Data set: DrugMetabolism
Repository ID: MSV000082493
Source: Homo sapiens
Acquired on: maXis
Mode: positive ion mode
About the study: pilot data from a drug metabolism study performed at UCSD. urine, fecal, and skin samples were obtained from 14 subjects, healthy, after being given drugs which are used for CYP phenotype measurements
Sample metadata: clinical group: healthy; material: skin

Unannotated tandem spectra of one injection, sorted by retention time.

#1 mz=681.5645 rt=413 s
99.076  23% | 108.082  48% | 115.072  30% | 117.087  100% | 137.103  37% | 166.126  22% | 175.131  71% | 233.174  46% | 365.133  23% | 681.564  89%

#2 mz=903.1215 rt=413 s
117.085  5% | 679.461  4% | 680.451  4% | 795.562  5% | 899.676  6% | 900.145  7% | 900.641  7% | 901.138  7% | 901.617  16% | 903.123  100%

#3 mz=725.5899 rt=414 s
117.090  1% | 175.131  1% | 283.281  1% | 309.276  2% | 551.331  2% | 608.394  2% | 663.450  3% | 664.469  2% | 723.577  2% | 725.591  100%

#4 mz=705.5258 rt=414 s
108.080  17% | 115.108  18% | 117.088  42% | 166.125  11% | 173.153  11% | 175.132  24% | 233.174  23% | 283.263  100% | 284.265  18% | 365.139  13%

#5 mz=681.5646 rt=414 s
99.076  28% | 108.082  49% | 115.072  26% | 117.087  100% | 137.104  23% | 166.127  23% | 175.131  75% | 233.175  52% | 365.136  30% | 681.564  98%

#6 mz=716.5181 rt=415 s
115.109  34% | 117.087  53% | 173.151  92% | 175.130  33% | 185.132  28% | 214.154  100% | 243.175  39% | 272.197  27% | 283.263  97% | 713.558  42%

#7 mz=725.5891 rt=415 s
115.108  1% | 251.814  1% | 284.270  2% | 309.278  5% | 551.320  2% | 607.391  1% | 608.399  2% | 663.459  4% | 664.453  3% | 725.589  100%

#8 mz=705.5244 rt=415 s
99.077  13% | 108.082  16% | 115.071  12% | 115.108  17% | 117.087  61% | 173.151  18% | 175.131  27% | 233.175  28% | 283.262  100% | 284.265  18%

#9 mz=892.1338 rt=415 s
117.087  74% | 157.121  54% | 186.123  53% | 215.143  78% | 273.188  71% | 302.206  65% | 563.376  66% | 621.419  59% | 679.462  56% | 737.500  100%

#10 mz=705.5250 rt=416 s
115.072  11% | 115.108  16% | 117.087  53% | 137.103  11% | 173.151  20% | 175.131  39% | 233.174  22% | 283.264  100% | 284.267  19% | 365.135  10%

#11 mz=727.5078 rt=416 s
309.278  6% | 725.591  100% | 727.506  35%

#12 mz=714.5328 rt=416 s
81.026  39% | 115.107  52% | 117.087  78% | 173.152  100% | 175.131  36% | 185.135  34% | 214.155  47% | 231.197  31% | 233.176  40% | 243.175  52%

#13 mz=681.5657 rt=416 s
87.039  14% | 108.082  33% | 115.071  22% | 117.088  66% | 137.104  24% | 166.126  11% | 175.131  37% | 233.174  23% | 365.137  23% | 681.565  100%

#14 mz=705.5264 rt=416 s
99.075  12% | 101.092  15% | 115.108  34% | 117.087  63% | 173.152  41% | 175.131  60% | 233.174  41% | 283.264  100% | 284.266  16% | 291.216  14%

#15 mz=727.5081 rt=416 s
173.152  3% | 309.280  11% | 725.031  4% | 725.590  100% | 727.508  53%

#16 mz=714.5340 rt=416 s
81.025  35% | 115.108  68% | 117.088  55% | 173.152  100% | 175.132  46% | 185.131  52% | 214.155  78% | 231.193  31% | 233.171  37% | 243.176  63%

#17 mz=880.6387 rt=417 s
99.077  29% | 101.093  38% | 115.071  33% | 117.087  71% | 166.124  33% | 175.131  97% | 204.157  31% | 233.174  62% | 291.214  40% | 309.278  100%

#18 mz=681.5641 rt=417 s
99.075  13% | 108.081  25% | 115.072  16% | 117.088  52% | 137.104  16% | 166.125  13% | 175.132  35% | 233.173  20% | 365.136  17% | 681.565  100%

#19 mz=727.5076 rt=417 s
309.279  10% | 725.030  7% | 725.589  100% | 727.508  67%

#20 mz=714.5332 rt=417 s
81.026  26% | 115.108  71% | 117.087  45% | 173.152  100% | 175.132  32% | 185.132  45% | 214.154  79% | 231.195  35% | 243.175  49% | 272.196  27%

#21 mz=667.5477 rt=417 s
440.212  3% | 495.265  3% | 496.268  5% | 551.325  4% | 552.330  4% | 608.399  6% | 664.471  6% | 665.462  3% | 665.560  3% | 667.548  100%

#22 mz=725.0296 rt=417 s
173.154  51% | 214.155  39% | 243.178  31% | 283.265  64% | 284.267  58% | 309.276  92% | 607.388  81% | 663.449  100% | 664.451  28% | 725.026  94%

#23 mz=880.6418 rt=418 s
108.081  72% | 115.073  36% | 117.087  75% | 157.119  37% | 175.131  99% | 204.155  42% | 233.175  100% | 262.195  50% | 291.222  37% | 309.278  91%

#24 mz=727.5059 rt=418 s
309.279  12% | 725.031  6% | 725.590  100% | 727.507  66%

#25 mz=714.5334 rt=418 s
81.026  26% | 115.108  48% | 117.086  27% | 173.152  100% | 175.129  22% | 185.133  40% | 214.154  75% | 231.196  29% | 243.175  34% | 272.196  23%

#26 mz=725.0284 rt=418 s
115.108  36% | 173.152  65% | 283.265  76% | 284.267  59% | 309.276  81% | 551.325  40% | 663.450  100% | 664.453  44% | 721.630  45% | 725.026  96%

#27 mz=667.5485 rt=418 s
227.200  2% | 283.269  2% | 495.267  3% | 551.317  2% | 552.335  4% | 607.388  5% | 608.392  6% | 664.453  4% | 665.448  3% | 667.549  100%

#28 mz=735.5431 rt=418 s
115.070  43% | 115.109  89% | 117.088  93% | 173.155  85% | 175.129  70% | 231.195  25% | 233.175  100% | 310.280  27% | 407.306  28% | 733.484  38%

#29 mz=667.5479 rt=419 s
495.266  2% | 496.263  2% | 552.324  4% | 607.378  2% | 608.393  3% | 609.393  1% | 664.455  3% | 665.538  2% | 665.574  2% | 667.548  100%

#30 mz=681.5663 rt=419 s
108.082  9% | 115.072  9% | 117.088  25% | 137.104  7% | 157.120  9% | 175.131  16% | 233.174  13% | 337.103  8% | 365.137  11% | 681.564  100%

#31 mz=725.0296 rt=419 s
117.087  34% | 173.152  46% | 243.174  32% | 283.263  100% | 284.266  80% | 309.278  79% | 663.453  62% | 664.467  28% | 721.643  26% | 725.030  78%

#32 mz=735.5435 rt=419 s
115.071  29% | 115.108  88% | 117.087  60% | 173.152  99% | 175.131  79% | 233.173  100% | 291.214  20% | 292.233  22% | 309.274  24% | 733.984  51%

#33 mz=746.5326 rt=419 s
115.108  12% | 117.086  5% | 173.153  16% | 214.155  5% | 231.196  6% | 243.180  8% | 283.263  100% | 284.266  16% | 309.279  25% | 310.281  6%

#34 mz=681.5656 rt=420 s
87.039  6% | 108.082  10% | 117.088  23% | 137.103  8% | 175.131  16% | 233.174  11% | 309.281  6% | 337.106  7% | 365.137  16% | 681.565  100%

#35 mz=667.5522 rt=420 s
285.137  1% | 311.306  2% | 440.211  1% | 552.335  3% | 607.398  2% | 608.399  3% | 664.463  5% | 665.454  3% | 665.526  2% | 667.549  100%

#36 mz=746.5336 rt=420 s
115.109  16% | 173.151  17% | 214.157  9% | 231.194  10% | 243.177  11% | 283.262  100% | 284.267  17% | 301.223  7% | 309.278  22% | 310.281  10%

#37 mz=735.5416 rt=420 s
115.070  48% | 115.107  41% | 117.088  100% | 173.155  90% | 174.152  26% | 175.132  94% | 233.173  44% | 291.210  28% | 733.483  62% | 733.981  45%

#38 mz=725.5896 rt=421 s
115.106  1% | 117.087  1% | 173.151  3% | 214.154  2% | 283.266  2% | 309.279  4% | 551.334  1% | 663.458  3% | 664.455  1% | 725.590  100%

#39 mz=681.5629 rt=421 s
108.081  6% | 117.088  8% | 157.121  4% | 175.130  9% | 233.174  6% | 309.278  4% | 337.106  7% | 365.137  19% | 366.139  3% | 681.562  100%

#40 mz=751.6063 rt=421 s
89.054  1% | 117.085  2% | 231.189  1% | 283.263  17% | 284.267  6% | 285.267  1% | 309.283  1% | 310.287  1% | 718.027  1% | 751.604  100%

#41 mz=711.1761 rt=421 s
115.108  52% | 117.086  78% | 137.103  30% | 166.126  43% | 173.152  40% | 175.130  40% | 214.154  32% | 233.170  40% | 707.577  100% | 708.584  98%

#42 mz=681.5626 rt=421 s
108.082  6% | 115.073  5% | 117.087  9% | 137.104  4% | 166.125  4% | 175.131  9% | 233.175  4% | 337.107  6% | 365.137  11% | 681.564  100%

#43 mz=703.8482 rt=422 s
108.081  12% | 115.071  11% | 115.108  32% | 117.087  71% | 173.152  35% | 175.130  49% | 233.176  29% | 283.262  100% | 284.267  22% | 291.216  10%

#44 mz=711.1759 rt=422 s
108.081  22% | 117.088  38% | 137.104  20% | 166.125  24% | 173.153  36% | 175.131  41% | 233.172  23% | 707.577  100% | 708.583  93% | 709.586  37%

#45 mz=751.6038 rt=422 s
221.131  1% | 283.263  15% | 284.267  6% | 309.283  1% | 310.287  2% | 747.662  1% | 748.653  1% | 749.599  1% | 749.666  1% | 751.604  100%

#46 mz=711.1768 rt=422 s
108.082  34% | 115.108  31% | 117.088  51% | 166.126  29% | 173.152  33% | 175.132  44% | 233.173  41% | 707.577  100% | 708.584  93% | 709.589  31%

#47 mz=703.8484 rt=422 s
99.076  13% | 108.081  15% | 115.073  13% | 115.106  20% | 117.087  50% | 173.152  26% | 175.131  46% | 233.172  20% | 283.263  100% | 284.265  15%

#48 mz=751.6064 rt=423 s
115.072  1% | 117.086  1% | 175.132  1% | 283.264  14% | 284.265  5% | 309.278  3% | 310.280  3% | 749.511  1% | 749.851  2% | 751.605  100%

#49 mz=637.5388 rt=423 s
85.060  2% | 309.274  5% | 337.100  3% | 358.251  2% | 365.138  2% | 423.353  6% | 553.758  2% | 635.413  3% | 635.520  16% | 637.539  100%

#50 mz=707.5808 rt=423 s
115.072  21% | 115.108  33% | 117.087  86% | 166.127  21% | 173.151  42% | 175.131  60% | 233.174  38% | 283.264  49% | 284.266  21% | 707.579  100%

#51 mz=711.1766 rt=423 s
108.081  29% | 115.071  19% | 117.087  41% | 166.125  25% | 175.131  44% | 215.149  30% | 233.175  27% | 707.580  100% | 708.584  94% | 709.587  19%

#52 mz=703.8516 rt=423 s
108.083  15% | 115.072  17% | 115.107  24% | 117.087  60% | 137.103  20% | 173.152  25% | 175.131  60% | 233.172  32% | 283.263  100% | 284.266  30%

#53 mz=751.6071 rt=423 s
108.083  1% | 133.085  1% | 173.150  1% | 283.264  15% | 284.268  5% | 309.280  2% | 310.277  3% | 747.645  1% | 749.566  1% | 751.605  100%

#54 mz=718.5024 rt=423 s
81.025  22% | 101.091  18% | 115.108  25% | 117.088  24% | 173.151  42% | 185.132  32% | 214.154  41% | 243.174  20% | 283.262  100% | 284.264  17%

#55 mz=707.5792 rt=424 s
99.076  17% | 108.082  27% | 115.108  16% | 117.087  52% | 137.104  15% | 175.131  42% | 233.173  17% | 283.264  33% | 284.266  20% | 707.580  100%

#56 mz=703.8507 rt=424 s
99.076  18% | 108.082  24% | 115.072  16% | 117.087  64% | 137.103  20% | 166.126  17% | 175.132  54% | 233.174  36% | 283.263  100% | 284.268  18%

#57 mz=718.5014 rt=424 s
81.025  13% | 115.109  14% | 117.087  17% | 157.122  14% | 173.151  28% | 185.133  17% | 214.153  22% | 283.263  100% | 284.266  14% | 409.269  18%

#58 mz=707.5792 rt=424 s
99.076  19% | 101.091  13% | 108.082  15% | 117.087  56% | 175.132  40% | 233.175  29% | 283.263  29% | 284.266  18% | 365.134  18% | 707.580  100%

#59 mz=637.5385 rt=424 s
108.081  2% | 187.128  1% | 253.118  1% | 309.278  2% | 383.323  1% | 484.043  2% | 609.309  2% | 635.445  2% | 635.524  12% | 637.538  100%

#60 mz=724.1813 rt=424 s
117.087  22% | 175.131  20% | 261.134  10% | 283.263  100% | 284.267  31% | 309.276  18% | 663.460  18% | 720.638  25% | 721.643  23% | 722.630  12%
